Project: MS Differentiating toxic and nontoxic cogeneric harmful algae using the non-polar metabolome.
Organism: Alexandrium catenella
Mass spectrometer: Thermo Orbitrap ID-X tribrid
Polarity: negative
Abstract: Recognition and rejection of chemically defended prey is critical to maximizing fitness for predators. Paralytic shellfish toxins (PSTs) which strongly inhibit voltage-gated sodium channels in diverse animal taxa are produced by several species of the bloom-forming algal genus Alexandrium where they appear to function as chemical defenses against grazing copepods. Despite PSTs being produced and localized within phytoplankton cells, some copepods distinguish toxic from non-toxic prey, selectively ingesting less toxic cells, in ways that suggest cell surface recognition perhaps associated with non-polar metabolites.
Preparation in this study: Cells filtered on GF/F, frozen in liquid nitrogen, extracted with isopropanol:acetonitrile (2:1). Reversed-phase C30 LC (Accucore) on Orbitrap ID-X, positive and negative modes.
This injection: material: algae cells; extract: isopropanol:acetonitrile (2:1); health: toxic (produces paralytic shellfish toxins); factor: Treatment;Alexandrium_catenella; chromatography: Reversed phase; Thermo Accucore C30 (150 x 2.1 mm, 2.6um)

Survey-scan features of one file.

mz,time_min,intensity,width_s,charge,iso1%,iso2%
1987.434,6.72,1.0e5,2,1,165,-
946.692,6.73,3.2e5,4,1,61,32
899.663,6.73,9.5e4,6,1,54,-
1021.736,6.74,3.6e5,4,1,84,-
1047.752,6.74,2.5e5,3,1,75,-
419.032,6.74,1.3e5,4,-,-,-
627.560,6.74,9.1e4,2,-,-,-
705.576,6.75,4.8e5,3,1,49,-
971.720,6.75,1.8e5,7,1,66,-
1639.128,6.75,1.5e5,2,1,44,-
967.725,6.75,1.5e5,7,1,70,-
1104.745,6.75,1.1e5,5,-,-,-
1092.696,6.75,9.2e4,4,-,-,-
901.549,6.76,4.1e5,3,1,59,17
1003.713,6.76,3.8e5,3,1,73,21
856.689,6.76,1.3e5,3,1,58,-
447.027,6.76,1.1e5,35,-,-,-
751.566,6.76,8.9e4,4,-,-,-
720.371,6.77,3.2e5,3,1,28,-
903.636,6.77,2.0e5,4,1,78,-
1143.735,6.77,8.6e4,3,1,97,-
1101.762,6.78,5.3e5,3,1,76,30
861.683,6.78,3.1e5,3,1,69,-
173.435,6.78,1.2e5,17,-,-,-
791.641,6.78,9.0e4,2,-,-,-
1543.387,6.79,3.8e5,3,-,-,-
939.715,6.79,2.4e5,6,1,60,27
1075.486,6.79,1.3e5,3,1,80,-
1073.487,6.79,1.1e5,5,-,-,-
401.005,6.79,9.0e4,3,-,-,-
1089.482,6.79,4.1e5,4,1,79,97
965.730,6.79,4.1e5,6,1,61,-
1001.710,6.79,2.8e5,8,1,65,-
959.641,6.79,1.5e5,2,1,72,-
1234.909,6.79,9.1e4,3,1,93,-
959.740,6.80,1.1e5,3,-,-,-
1208.842,6.81,1.0e5,3,-,-,-
975.715,6.81,9.5e4,4,1,83,-
1045.805,6.81,9.2e4,3,1,92,-
1322.960,6.82,9.7e4,2,1,75,-
